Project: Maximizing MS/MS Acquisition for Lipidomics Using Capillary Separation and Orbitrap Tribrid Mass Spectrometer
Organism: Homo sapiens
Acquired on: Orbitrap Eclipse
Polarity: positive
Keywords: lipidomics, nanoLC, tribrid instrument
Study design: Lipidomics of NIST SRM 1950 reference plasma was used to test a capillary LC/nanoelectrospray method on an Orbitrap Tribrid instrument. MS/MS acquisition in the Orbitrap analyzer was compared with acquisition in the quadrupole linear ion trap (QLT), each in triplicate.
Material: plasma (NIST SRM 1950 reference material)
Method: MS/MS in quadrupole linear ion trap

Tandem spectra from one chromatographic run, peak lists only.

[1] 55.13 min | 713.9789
m/z: 588.9370 575.9880 539.8750 512.0710 507.9160 464.8020 438.6530 423.9040 396.8130 381.7261
Relative intensity: 52.2 100.0 50.5 51.7 71.0 66.0 40.2 76.8 50.2 95.1

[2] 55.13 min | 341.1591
m/z: 325.8910 300.1160 100.0310 99.0350 92.1060 91.0411 74.0470 73.0191 70.9390 57.0110
Relative intensity: 35.0 12.7 24.5 91.1 36.4 100.0 53.6 97.5 13.4 41.8

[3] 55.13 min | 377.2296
m/z: 343.2900 336.0290 276.1270 213.2191 196.0811 179.0850 135.0741 73.0741 71.0600 56.9860
Relative intensity: 36.1 100.0 26.2 24.7 21.5 22.7 25.2 27.1 31.2 22.8

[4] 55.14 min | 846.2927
m/z: 573.6650 369.1121 312.8081 298.9960 295.2430 238.9941 221.1020 172.9930 167.1460 149.0611
Relative intensity: 26.8 35.3 35.7 100.0 60.3 56.3 79.0 24.2 33.4 33.8

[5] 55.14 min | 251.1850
m/z: 235.1670 234.0890 224.2160 223.8620 196.2090 150.0230 135.1340 59.9821 58.9930 56.9690
Relative intensity: 86.0 61.7 34.6 29.2 82.8 34.8 22.9 58.1 100.0 91.8

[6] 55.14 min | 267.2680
m/z: 151.0090 149.0811 123.1230 109.0910 101.0061 99.0051 97.0220 95.0630 68.9710 56.9790
Relative intensity: 16.9 19.2 19.3 21.9 16.5 16.3 14.4 19.1 13.5 100.0

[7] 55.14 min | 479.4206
m/z: 371.9531 356.3900 298.0821 296.0091 227.0491 224.1010 223.0861 148.9890 142.1230 88.1010
Relative intensity: 18.4 8.8 12.2 9.0 15.7 11.2 12.7 12.5 100.0 36.3

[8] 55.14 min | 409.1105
m/z: 382.6710 367.0980 354.7361 352.6660 338.2070 270.9920 231.1510 228.9850 83.0521
Relative intensity: 4.1 5.7 4.6 6.9 4.1 88.3 5.8 100.0 4.1

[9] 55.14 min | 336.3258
m/z: 319.2770 149.1060 146.9340 142.1460 133.0841 121.0960 97.1261 95.0560 89.0160 59.9250
Relative intensity: 100.0 51.4 35.2 40.7 36.5 39.1 73.6 32.3 51.2 39.0

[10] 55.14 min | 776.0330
m/z: 716.0240 605.9620 578.9860 542.8860 514.8500 510.8770 483.8940 468.9181 426.8420 384.7820
Relative intensity: 53.6 34.5 41.2 59.2 41.7 100.0 33.1 42.8 46.3 44.0

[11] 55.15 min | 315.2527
m/z: 226.0710 203.1660 185.1960 149.0161 139.0690 121.0450 91.0600 81.0741 56.9570 54.8910
Relative intensity: 84.2 87.8 32.5 43.3 100.0 60.3 45.4 53.5 39.9 65.1

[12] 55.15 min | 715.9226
m/z: 606.1160 592.0040 578.9670 542.9460 514.8660 510.9720 468.8730 441.8680 426.7990 384.8040
Relative intensity: 60.7 31.8 58.8 35.7 39.3 100.0 70.5 40.5 95.0 72.7

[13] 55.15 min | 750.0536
m/z: 629.8141 620.8460 592.8590 523.8090 517.6021 511.9221 464.7121 412.7471 89.0820 88.0761
Relative intensity: 9.4 10.6 6.7 6.2 15.4 6.7 8.3 5.4 10.0 100.0

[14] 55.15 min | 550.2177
m/z: 511.0020 468.8680 426.8440 398.8490 384.7640 356.7350 240.0261 239.1230 221.0510
Relative intensity: 15.6 41.4 57.0 4.1 100.0 34.9 4.6 7.4 6.1

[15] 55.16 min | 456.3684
m/z: 358.7090 357.6730 356.7910 287.9280 230.9820 172.8650 102.0501 88.0880 74.0680 56.9400
Relative intensity: 11.9 6.0 8.7 6.0 8.2 6.2 100.0 10.0 24.5 10.0

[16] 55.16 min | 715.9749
m/z: 607.9941 580.8820 523.8730 516.7720 512.9190 495.7220 470.8410 443.7210 428.8101 386.7340
Relative intensity: 47.8 61.5 70.3 48.3 86.6 40.8 75.4 33.0 100.0 82.1

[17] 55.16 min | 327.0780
m/z: 243.8181 239.0851 234.1550 225.0240 221.0840 154.0811 99.0411 97.1091 90.9840 56.9780
Relative intensity: 5.3 100.0 6.8 30.7 76.3 5.3 19.6 5.1 7.0 5.6

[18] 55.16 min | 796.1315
m/z: 586.9940 555.0991 554.6860 527.8910 508.5521 489.3060 386.8960 184.0901 103.1170 102.0971
Relative intensity: 7.3 14.7 6.3 9.6 5.7 5.2 6.0 23.0 6.2 100.0

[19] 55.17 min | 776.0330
m/z: 717.9650 607.9710 581.0120 554.9220 544.8710 516.7441 512.9100 470.7780 428.7291 386.7151
Relative intensity: 69.0 48.8 52.7 32.0 70.4 33.7 100.0 46.0 39.2 43.0

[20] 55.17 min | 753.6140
m/z: 551.0450 424.8490 186.0460 185.0350 184.0260 86.0130
Relative intensity: 8.4 4.7 7.6 27.7 100.0 4.4

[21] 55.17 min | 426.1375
m/z: 384.1910 383.6920 369.8281 369.3380 356.8680 355.7661 349.1060 270.9920 229.0220 101.0111
Relative intensity: 9.0 18.7 4.6 8.7 6.3 100.0 6.5 10.3 24.2 15.9

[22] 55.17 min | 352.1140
m/z: 335.3160 334.1851 282.1091 102.0730 99.0350 95.0430 74.0690 58.9701
Relative intensity: 5.1 4.8 4.4 8.9 100.0 7.2 4.9 4.1

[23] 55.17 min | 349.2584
m/z: 228.9350 213.0471 162.9880 151.0370 148.9430 147.0610 102.1220 99.1100 85.0040 81.1080
Relative intensity: 12.4 20.2 17.3 10.5 35.6 100.0 50.0 12.2 20.7 18.8

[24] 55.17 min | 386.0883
m/z: 357.7370 296.0991 240.0600 239.0560 226.1360 225.0300 222.1161 220.9470 150.0371 74.0611
Relative intensity: 100.0 7.4 10.3 8.8 27.5 26.4 9.6 7.5 7.2 13.5

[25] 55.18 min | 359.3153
m/z: 341.2570 270.0740 109.0390 100.0601 99.1090 96.9670 94.9951 70.9990 56.9930 54.8931
Relative intensity: 8.8 15.2 5.0 39.7 100.0 5.9 4.8 5.1 7.5 6.7

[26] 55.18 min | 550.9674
m/z: 508.8810 466.8220 424.8120 382.8141 354.7970 240.0630 239.0480 225.0600 222.1480 221.1400
Relative intensity: 21.2 42.4 62.9 100.0 28.9 29.2 44.7 19.0 19.0 28.9

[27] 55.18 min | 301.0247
m/z: 283.0471 255.0681 240.9681 218.7531 211.0150 172.9681 147.0610 113.0841 99.0731 54.8950
Relative intensity: 46.3 100.0 39.7 31.7 59.3 25.1 31.5 30.7 56.7 33.7

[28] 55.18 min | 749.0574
m/z: 620.1000 619.7321 583.6430 583.0040 554.2950 539.6390 509.8791 416.8521 88.1180 74.0211
Relative intensity: 12.3 14.6 11.0 13.3 20.9 10.9 10.7 10.3 100.0 11.1

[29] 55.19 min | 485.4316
m/z: 467.4431 401.8320 401.4310 373.9501 373.1660 366.2751 357.7750 202.0521 123.1491 58.9770
Relative intensity: 18.9 45.1 11.8 24.2 12.8 10.6 36.3 24.2 15.4 100.0

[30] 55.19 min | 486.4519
m/z: 405.3240 403.8640 375.7811 358.6710 346.2730 195.0620 102.0501 96.9980 60.9690 60.0051
Relative intensity: 11.2 13.3 13.4 11.8 29.2 14.5 36.4 11.4 11.6 100.0

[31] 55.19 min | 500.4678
m/z: 381.1850 358.7810 204.0500 203.1250 159.1071 117.0430 101.9220 74.0750
Relative intensity: 8.0 9.0 4.7 7.0 6.1 5.9 4.3 100.0

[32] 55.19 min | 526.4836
m/z: 442.8181 401.0441 400.7000 399.9201 356.8190 327.1310 132.9430 89.0530 88.0971 82.9480
Relative intensity: 67.4 65.1 100.0 21.4 33.2 32.2 44.9 51.6 25.0 19.9

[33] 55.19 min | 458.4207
m/z: 299.0240 295.1090 239.0060 227.0401 225.0240 221.0381 166.9250 149.0050 90.9700 72.9750
Relative intensity: 81.9 25.3 59.4 14.6 100.0 60.6 43.7 46.2 14.9 17.3

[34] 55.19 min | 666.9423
m/z: 624.8981 542.8181 515.7820 500.9050 473.7640 458.7271 431.8790 369.3701 161.1800 135.1360
Relative intensity: 27.3 35.0 35.0 15.4 10.6 14.7 20.6 100.0 16.9 10.2

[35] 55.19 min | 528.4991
m/z: 521.7390 512.2151 495.3311 369.1780 203.0270 185.0200 184.0791 105.0231 102.1320 88.0811
Relative intensity: 8.9 21.0 17.1 42.3 9.0 9.5 78.0 11.9 100.0 8.0

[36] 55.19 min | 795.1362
m/z: 552.6930 552.1301 536.2460 514.8040 498.4180 465.3880 323.9590 241.1800 157.8610 102.1400
Relative intensity: 6.0 9.4 6.4 5.9 6.1 5.5 5.7 5.7 4.6 100.0

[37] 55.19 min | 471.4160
m/z: 453.5031 429.7941 411.2421 402.2220 401.7820 374.0101 359.8030 355.7530 301.3650 87.9910
Relative intensity: 32.6 25.2 23.0 31.8 73.7 24.2 23.0 19.7 25.9 100.0

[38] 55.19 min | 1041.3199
m/z: 697.0610 583.0920 550.9540 523.8071 508.9170 466.8980 466.3660 424.9070 382.8200 298.9271
Relative intensity: 33.7 24.9 100.0 50.7 41.4 41.5 19.8 27.8 66.1 18.7

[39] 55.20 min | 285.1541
m/z: 268.8560 144.0700 143.0560 142.0450 99.0311 89.1100 88.0760 71.1031 56.9850 54.9310
Relative intensity: 32.8 66.0 46.3 66.4 100.0 22.5 59.8 21.9 37.1 36.5

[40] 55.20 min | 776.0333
m/z: 718.9990 609.1140 594.9811 582.0181 545.7560 517.7990 513.9120 486.8570 471.8850 429.6880
Relative intensity: 86.7 53.1 55.1 66.7 53.9 50.0 100.0 39.5 62.4 47.6

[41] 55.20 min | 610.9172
m/z: 483.8900 468.8531 426.9730 356.2210 355.9181 355.1020 300.0990 286.0791 221.1300 91.0730
Relative intensity: 27.8 31.8 16.4 100.0 58.5 80.8 31.1 27.6 18.4 23.9

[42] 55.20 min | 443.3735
m/z: 355.0760 299.0750 284.9510 239.0981 221.1910 166.9550 149.0811 91.0701 88.0360 72.9761
Relative intensity: 14.7 17.5 9.7 100.0 63.1 13.5 16.0 7.3 6.0 11.9

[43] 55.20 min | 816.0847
m/z: 756.2751 551.0790 550.6810 493.9250 468.8430 467.0230 398.7761 382.6681 354.8061 184.0670
Relative intensity: 12.4 14.0 11.7 13.7 13.8 11.1 12.9 16.3 19.6 100.0

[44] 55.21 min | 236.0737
m/z: 218.9751 180.1181 179.0320 141.0790 104.0930 102.1061 95.0581 58.0670 57.0031 55.9451
Relative intensity: 100.0 57.8 16.6 39.3 12.6 26.4 52.6 19.5 60.0 12.7

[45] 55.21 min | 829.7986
m/z: 812.0231 770.5950 570.6640 523.4761 284.8031 184.0410 146.8181 80.9230
Relative intensity: 5.0 7.6 100.0 33.1 4.8 33.3 4.5 5.6

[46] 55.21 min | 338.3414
m/z: 249.1570 227.0511 213.1521 210.1470 149.1810 137.1820 100.0950 68.9810 58.9970 56.9330
Relative intensity: 53.0 35.1 22.1 37.1 20.2 19.7 46.8 21.0 19.3 100.0

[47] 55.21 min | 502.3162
m/z: 405.3660 361.3750 184.0700 143.0791 119.1360 101.9970 88.1001 74.0160
Relative intensity: 4.1 4.8 7.5 5.1 7.9 10.0 100.0 24.6

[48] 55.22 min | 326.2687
m/z: 284.1210 241.9420 183.0500 88.0370 85.0620 58.9390 57.0310
Relative intensity: 9.4 100.0 7.2 7.1 4.2 19.1 7.5

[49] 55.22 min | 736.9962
m/z: 660.0040 622.9050 620.8780 554.0200 526.8520 512.0230 484.9671 427.6620 384.6861 102.0151
Relative intensity: 68.7 37.1 47.6 100.0 78.4 80.9 46.2 55.4 41.4 97.2

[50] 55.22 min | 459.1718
m/z: 383.3540 300.0180 240.0040 239.0830 225.9301 224.9091 222.0340 221.0090 167.0211 149.0570
Relative intensity: 86.1 91.8 68.4 64.7 98.0 100.0 64.7 65.9 72.1 87.5

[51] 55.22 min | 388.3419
m/z: 355.2130 223.1220 147.0610 128.9590 111.1480 102.0821 101.0370 91.0460 71.0640 57.0820
Relative intensity: 9.9 9.6 67.9 100.0 67.1 9.8 18.3 8.6 22.4 10.8

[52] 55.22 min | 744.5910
m/z: 621.8580 603.5850 539.8980 512.7980 511.9660 498.1000 470.9260 455.6790 413.7910 184.0890
Relative intensity: 48.9 22.0 42.7 38.9 15.2 15.0 13.6 17.6 24.4 100.0

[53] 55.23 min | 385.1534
m/z: 358.9211 301.2110 297.9830 297.2290 241.0181 227.0470 226.0520 224.9861 223.0110 149.0540
Relative intensity: 38.4 20.9 29.0 26.7 46.1 100.0 27.6 75.2 40.7 33.2

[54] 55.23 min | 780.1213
m/z: 721.3210 719.7310 597.5001 582.8441 551.0541 546.9070 515.0120 184.0170 146.8710 88.0651
Relative intensity: 18.0 17.1 99.3 23.1 45.0 29.4 40.1 100.0 33.9 65.3

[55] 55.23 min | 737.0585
m/z: 658.9401 584.7550 552.9431 525.8671 511.2720 510.8830 468.7360 426.8370 384.6990 356.7570
Relative intensity: 41.2 16.6 100.0 30.7 17.6 25.7 41.5 39.3 32.0 18.4

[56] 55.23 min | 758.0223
m/z: 552.9570 429.0640 415.0230 384.7831 358.9601 355.0790 299.0310 239.0810 184.0251 167.0000
Relative intensity: 21.6 22.5 39.0 17.6 32.0 33.8 77.0 15.7 100.0 14.8

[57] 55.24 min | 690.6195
m/z: 549.2120 465.0580 369.8500 369.3871 217.2320 184.0700 175.1731 161.1200 147.1470 102.0930
Relative intensity: 11.4 5.0 7.1 100.0 4.3 15.9 6.4 8.4 9.3 5.6

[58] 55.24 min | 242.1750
m/z: 200.2100 182.0100 169.0500 111.0820 94.9450 88.0500 85.9700 85.1020 57.0321 54.9420
Relative intensity: 45.6 33.4 45.3 38.0 26.2 45.6 29.9 26.8 100.0 28.1

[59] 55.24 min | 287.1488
m/z: 161.0620 117.0680 111.1131 99.0740 95.1000 71.0630 69.1021 64.9261 56.9551 54.9421
Relative intensity: 12.0 12.4 44.8 100.0 13.3 12.3 37.0 12.8 23.1 18.7

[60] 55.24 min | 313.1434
m/z: 226.0341 203.0271 185.1500 149.0430 139.1770 121.1490 91.0960 81.0810 56.9710 54.9051
Relative intensity: 82.2 87.0 39.1 47.7 100.0 71.5 73.6 71.2 45.7 67.9
